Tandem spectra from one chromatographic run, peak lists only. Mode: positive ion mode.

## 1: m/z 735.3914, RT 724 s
m/z | intensité (%)
57.994 | 2
61.015 | 2
117.840 | 2
143.022 | 2
144.997 | 2
315.752 | 2
348.918 | 2
360.176 | 2
385.294 | 2
402.307 | 2
443.467 | 2
546.451 | 2
615.431 | 2
735.389 | 100

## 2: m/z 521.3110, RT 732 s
m/z | intensité (%)
52.893 | 4
52.915 | 3
55.076 | 3
75.034 | 4
102.128 | 4
113.011 | 4
130.159 | 4
130.827 | 4
142.937 | 9
282.782 | 4
301.845 | 4
309.766 | 4
318.127 | 7
330.372 | 4
330.872 | 4
373.222 | 4
385.177 | 100
441.352 | 33
479.290 | 5
503.896 | 4
513.945 | 4

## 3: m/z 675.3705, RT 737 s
m/z | intensité (%)
88.101 | 1
112.850 | 1
125.878 | 1
127.877 | 1
132.826 | 1
146.041 | 1
158.116 | 1
219.936 | 1
256.753 | 1
314.719 | 1
331.737 | 1
409.772 | 1
451.021 | 1
507.063 | 1
555.417 | 3
675.369 | 100

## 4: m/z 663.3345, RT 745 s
m/z | intensité (%)
52.980 | 2
60.030 | 2
64.948 | 2
77.956 | 2
87.044 | 2
88.051 | 2
94.941 | 2
112.963 | 2
202.002 | 2
275.234 | 2
291.750 | 2
309.843 | 2
368.317 | 2
369.991 | 2
495.265 | 19
551.323 | 6
663.334 | 100

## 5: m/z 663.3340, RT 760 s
m/z | intensité (%)
62.026 | 2
81.104 | 2
126.118 | 2
220.033 | 2
220.823 | 2
223.117 | 2
247.072 | 2
255.230 | 2
256.234 | 4
283.262 | 28
284.265 | 18
313.832 | 2
355.795 | 2
445.970 | 2
495.266 | 21
497.982 | 2
514.801 | 2
519.987 | 2
543.384 | 4
551.323 | 7
663.327 | 100

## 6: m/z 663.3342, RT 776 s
m/z | intensité (%)
56.993 | 3
76.949 | 3
112.031 | 2
280.872 | 3
360.151 | 3
405.335 | 3
413.275 | 3
439.201 | 5
495.264 | 31
517.422 | 3
543.382 | 3
550.369 | 3
551.324 | 11
663.326 | 100

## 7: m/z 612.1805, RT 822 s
m/z | intensité (%)
91.057 | 44
167.055 | 29
221.083 | 11
239.094 | 57
240.094 | 19
241.091 | 26
268.977 | 11
285.008 | 20
286.009 | 9
287.008 | 18
299.061 | 42
300.061 | 18
301.058 | 30
303.019 | 15
305.017 | 11
355.068 | 57
356.069 | 39
357.067 | 100
373.078 | 11
375.077 | 18
417.034 | 9
420.991 | 21

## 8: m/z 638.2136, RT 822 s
m/z | intensité (%)
59.928 | 3
69.000 | 4
93.926 | 5
143.182 | 4
258.324 | 3
279.932 | 3
283.262 | 100
293.053 | 3
308.893 | 4
311.293 | 90
374.211 | 4
477.679 | 4
603.179 | 3
629.124 | 3

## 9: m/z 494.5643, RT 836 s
m/z | intensité (%)
68.098 | 5
74.018 | 5
120.024 | 6
139.834 | 5
215.782 | 5
268.789 | 5
277.165 | 5
311.280 | 5
313.970 | 5
349.912 | 6
473.988 | 6
494.563 | 100

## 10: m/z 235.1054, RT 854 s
m/z | intensité (%)
111.053 | 18
113.963 | 2
131.974 | 2
151.038 | 51
175.111 | 2
175.148 | 2
179.106 | 2
189.128 | 2
211.927 | 2
217.121 | 2
217.159 | 3
226.893 | 4
235.106 | 100

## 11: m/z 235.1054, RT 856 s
m/z | intensité (%)
111.053 | 18
113.963 | 3
131.973 | 3
151.038 | 51
159.116 | 2
175.110 | 2
189.090 | 2
211.926 | 2
217.120 | 2
217.156 | 3
226.892 | 2
235.106 | 100

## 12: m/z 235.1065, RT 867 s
m/z | intensité (%)
111.053 | 19
151.038 | 50
175.111 | 2
217.121 | 2
217.159 | 2
235.106 | 100

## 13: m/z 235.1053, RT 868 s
m/z | intensité (%)
111.053 | 17
151.038 | 47
175.111 | 2
175.147 | 2
189.090 | 2
217.084 | 2
217.120 | 2
217.158 | 2
235.106 | 100

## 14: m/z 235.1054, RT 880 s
m/z | intensité (%)
111.053 | 18
151.038 | 48
175.148 | 2
217.086 | 2
217.122 | 2
217.158 | 3
235.106 | 100

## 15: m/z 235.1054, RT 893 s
m/z | intensité (%)
111.053 | 18
151.038 | 49
175.074 | 2
175.110 | 2
175.147 | 2
189.089 | 2
189.126 | 2
217.084 | 2
217.122 | 2
217.158 | 3
235.106 | 100

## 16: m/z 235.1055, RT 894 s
m/z | intensité (%)
111.053 | 16
151.038 | 44
175.148 | 2
189.128 | 2
193.122 | 2
217.085 | 2
217.121 | 2
217.158 | 3
235.106 | 100

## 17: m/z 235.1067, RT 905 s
m/z | intensité (%)
111.053 | 16
151.038 | 50
175.074 | 2
175.111 | 2
175.147 | 2
217.084 | 2
217.121 | 2
217.158 | 2
235.106 | 100

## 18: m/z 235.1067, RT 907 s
m/z | intensité (%)
111.053 | 17
151.038 | 50
175.074 | 2
175.110 | 2
179.105 | 2
189.090 | 2
189.126 | 2
189.162 | 1
217.084 | 2
217.122 | 3
217.157 | 2
235.106 | 100

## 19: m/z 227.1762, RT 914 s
m/z | intensité (%)
100.112 | 60
117.138 | 2
209.164 | 40
227.175 | 100

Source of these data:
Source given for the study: environmental samples
Instrument: LTQ Orbitrap Elite
Run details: material: sea spray aerosol on filter
Title: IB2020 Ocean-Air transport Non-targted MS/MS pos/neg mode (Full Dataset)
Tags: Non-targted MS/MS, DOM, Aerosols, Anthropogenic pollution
